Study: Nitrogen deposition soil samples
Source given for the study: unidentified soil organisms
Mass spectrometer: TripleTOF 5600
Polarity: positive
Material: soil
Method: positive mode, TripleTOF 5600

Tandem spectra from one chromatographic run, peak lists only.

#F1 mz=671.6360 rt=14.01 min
119.0544 246
121.0640 62
145.0660 136
147.0804 273
325.1464 203
355.2935 318
372.3228 435
384.3114 221
386.3368 111
387.3509 776
388.3591 999
389.3515 445
405.3675 454

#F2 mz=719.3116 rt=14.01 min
105.0718 14
117.0704 11
131.0830 17
355.2948 14
356.3007 19
384.3263 173
385.3299 214
401.3516 154
402.3540 181
664.5124 15
665.5777 17
665.6041 48
666.5972 999
683.6100 24
684.6188 189
701.6061 29
702.6145 510
719.3143 261

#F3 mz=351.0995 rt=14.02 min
89.0603 31
258.8602 53
272.8799 82
351.1013 999

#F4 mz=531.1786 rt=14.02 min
73.0329 8
107.0458 10
131.0947 5
133.0633 8
183.0333 6
337.1537 34
395.1684 55
395.1843 156
531.1754 999

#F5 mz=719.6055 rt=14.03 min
105.0692 12
117.0703 13
355.2996 11
356.2991 21
368.2990 15
384.3257 183
385.3271 254
401.3523 147
402.3513 216
648.6132 12
649.5480 11
665.5962 15
666.5974 999
684.6077 190
701.6069 12
702.6201 444
719.6042 703

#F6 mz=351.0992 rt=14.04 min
351.0923 999
351.1190 530

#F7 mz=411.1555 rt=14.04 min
80.0511 396
80.9511 518
89.0596 251
217.0245 783
239.1406 822
332.2856 969
353.1214 166
353.1402 999

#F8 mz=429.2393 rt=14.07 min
80.0538 41
98.9201 36
116.0830 29
117.1006 20
195.0396 89
301.1451 16
341.0273 84
361.2100 17
371.1154 53
371.1685 35
429.2450 999

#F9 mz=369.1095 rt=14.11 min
73.0663 364
86.0972 527
96.9240 140
198.1850 999

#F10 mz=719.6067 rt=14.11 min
355.3006 26
356.3052 28
367.3017 11
368.3052 14
384.3265 170
385.3300 258
401.3514 124
402.3563 199
665.6042 15
666.5993 999
683.6008 14
684.6053 228
701.6124 12
702.6168 556
719.6058 671

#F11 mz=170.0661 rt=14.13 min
41.0419 11
66.0205 100
68.9837 999
82.0143 14
84.9605 12
85.0332 10
86.9936 306
96.9391 11
96.9897 20
110.0086 172
129.0398 24

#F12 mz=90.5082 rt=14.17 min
40.0206 30
41.0287 30
41.0335 20
43.0205 14
49.9892 40
55.9822 14
56.9669 64
57.9366 999
65.9677 10
73.9306 33
74.9424 13
78.9994 16
80.9403 13
81.9379 27
83.9379 168
84.9364 13
84.9455 62

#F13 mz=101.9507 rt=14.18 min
41.0422 181
42.0361 91
43.0198 133
43.0256 122
43.0575 116
50.0178 25
51.9412 19
55.9586 999
56.9638 14
58.0664 135
60.0452 136
60.9549 69
60.9621 14
71.9526 700
74.0953 30
101.9484 346
101.9532 98

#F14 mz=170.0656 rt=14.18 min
40.9746 44
55.9354 20
66.0210 173
67.9352 31
68.9833 999
71.9517 23
74.9323 18
84.9604 66
86.9940 260
87.9561 26
87.9667 13
96.9372 70
96.9884 34
110.0076 100
128.9526 54
128.9927 23
129.0461 62

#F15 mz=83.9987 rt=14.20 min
40.0223 13
41.0255 39
41.0324 54
41.0415 259
42.0363 996
43.0555 127
53.0050 29
54.0115 20
55.9348 24
57.9357 999
73.9329 17
81.9373 32

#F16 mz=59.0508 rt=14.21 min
41.0415 81
42.0127 100
42.0202 76
43.0211 999
44.0262 13
45.0022 27
59.0486 39

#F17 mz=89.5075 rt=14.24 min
40.0202 11
42.0372 15
43.0214 21
54.9392 24
55.9372 380
68.9932 33
69.9386 31
71.9296 48
71.9549 10
72.9384 125
75.9901 10
79.9423 25
80.9436 36
81.9385 999
82.9408 46
82.9984 37

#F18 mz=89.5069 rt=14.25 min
41.0288 13
41.0366 16
42.0378 12
43.0208 37
51.9471 11
53.9423 17
55.9374 288
61.0319 17
68.9951 29
69.9401 15
71.9306 43
72.9370 100
77.9989 23
79.9450 35
81.9386 999
82.9390 26
82.9969 44

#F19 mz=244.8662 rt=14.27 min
55.9370 153
70.9430 20
70.9597 99
72.9384 999
84.9602 102
96.9594 87
100.9529 94
101.9416 35
102.9484 95
113.9279 50
113.9647 972
114.9834 13
115.9702 76
116.9637 89
126.8763 92
128.9503 285
131.9876 61
155.0026 328
170.8626 198
185.9483 112

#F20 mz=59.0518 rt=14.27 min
41.0408 50
42.0157 155
43.0204 999
44.0275 17
53.0066 29

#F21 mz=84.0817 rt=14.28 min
41.0290 32
41.0431 150
42.0378 999
43.0577 219
57.9371 358
68.0551 22
81.9365 12
81.9440 30

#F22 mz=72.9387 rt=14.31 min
41.0446 37
42.0107 75
43.0205 999
43.0562 151
43.9772 38
45.0354 347
49.9899 305
49.9938 163
55.0562 619
55.9356 387
57.0340 174
58.0412 219
72.9382 393

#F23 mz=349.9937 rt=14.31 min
80.0498 76
84.9599 333
112.8974 90
143.8606 51
155.8535 27
156.8918 717
172.8591 210
173.8931 112
186.8973 174
201.8599 121
201.8898 196
202.8925 242
220.8595 32
230.8885 999
231.9128 162
246.8609 67
247.8628 134
260.9314 34
267.9297 35
309.0754 150

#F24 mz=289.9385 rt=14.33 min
56.9688 19
57.9359 19
72.9374 78
84.9600 723
87.9614 15
100.9333 50
101.9427 33
112.9006 311
126.8783 37
127.8854 135
128.8954 56
129.8645 19
129.9031 19
140.9171 29
144.8670 20
145.8560 45
145.8661 80
146.8611 20
156.8899 999
157.8916 62
157.9146 31
170.8641 140
170.8989 65
170.9942 43
172.8614 65
172.8786 54
172.9891 22
174.8656 44
174.8929 82
186.8994 429
190.8543 34
192.8561 46
201.8946 106
202.8945 35
203.9067 24
230.8898 758

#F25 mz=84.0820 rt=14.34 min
40.0233 19
41.0420 272
41.9092 17
42.0375 999
43.0578 149
53.0051 15
57.9362 119
68.0514 13

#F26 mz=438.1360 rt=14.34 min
105.0321 216
149.0283 32
156.8956 33
193.9646 147
204.0449 113
204.9573 680
221.9597 393
230.8883 80
235.0070 243
248.9477 999
266.9503 129
278.9544 88
306.0879 92
323.0078 95
323.0256 237
379.0587 154
379.0818 514

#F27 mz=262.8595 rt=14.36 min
55.9373 70
71.0869 105
72.9386 439
84.9586 429
97.9743 123
100.9379 156
101.9487 31
113.9647 216
127.8626 35
128.8740 247
135.9442 73
141.9703 37
143.8597 410
144.8695 37
156.8876 78
162.0017 40
170.8667 163
171.8679 41
172.8604 999
173.0105 41
200.8665 220
202.8954 89
217.0514 46
218.8677 46

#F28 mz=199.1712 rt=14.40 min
41.0439 61
43.0589 40
53.9420 87
54.9494 389
55.0572 39
55.9386 57
56.9452 58
56.9680 28
68.9660 77
69.0725 209
69.9353 56
70.9432 188
72.9378 39
83.0871 22
84.9613 175
94.9672 27
95.9735 999
96.9602 57
98.9378 233
98.9742 153
100.9331 37
100.9533 49
100.9918 43
111.1191 74
111.9665 26
111.9744 36
116.9296 73
124.9558 27
126.9494 117
127.8842 35
128.8812 28
128.8947 42
139.9636 412
142.9579 55
143.8587 84
192.8811 25

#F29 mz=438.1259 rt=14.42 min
72.9388 98
80.9433 41
94.0413 45
105.0322 142
132.9757 133
143.8584 41
147.9571 182
149.0233 197
149.9763 169
164.9571 59
176.9593 31
176.9696 92
191.0173 159
192.8753 96
193.9793 96
204.9610 610
214.9113 34
215.9012 68
221.9653 446
232.0116 316
235.0041 282
235.0173 71
236.8449 354
248.9467 999
278.0266 173
292.0713 354
322.0141 103
331.8377 84
379.0716 135
379.0891 739

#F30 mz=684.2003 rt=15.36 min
73.0453 65
147.0624 23
147.0769 93
207.0330 193
221.0755 156
223.0617 57
266.9979 391
281.0551 128
340.9917 71
341.0063 177
341.0237 654
355.0677 667
359.0387 109
400.9987 230
429.0855 999
684.1966 926

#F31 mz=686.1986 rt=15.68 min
73.0467 103
147.0660 244
207.0333 463
221.0811 239
223.0765 120
245.0436 63
341.0054 446
341.0390 223
343.0229 372
355.0781 379
357.0664 76
429.0946 999
430.0877 333
431.0804 918
431.1018 83

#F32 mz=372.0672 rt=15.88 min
45.0164 21
45.0355 41
46.0693 153
73.0482 780
74.0493 106
84.9618 142
89.0610 116
98.9815 163
129.0538 70
133.0878 118
140.9171 73
149.0414 50
150.0449 50
177.1116 55
250.9668 292
251.0105 65
251.9720 358
253.8481 98
265.0108 33
266.0362 134
266.9984 469
267.9939 999
268.0079 319
282.0464 138
356.0697 754
356.0914 39
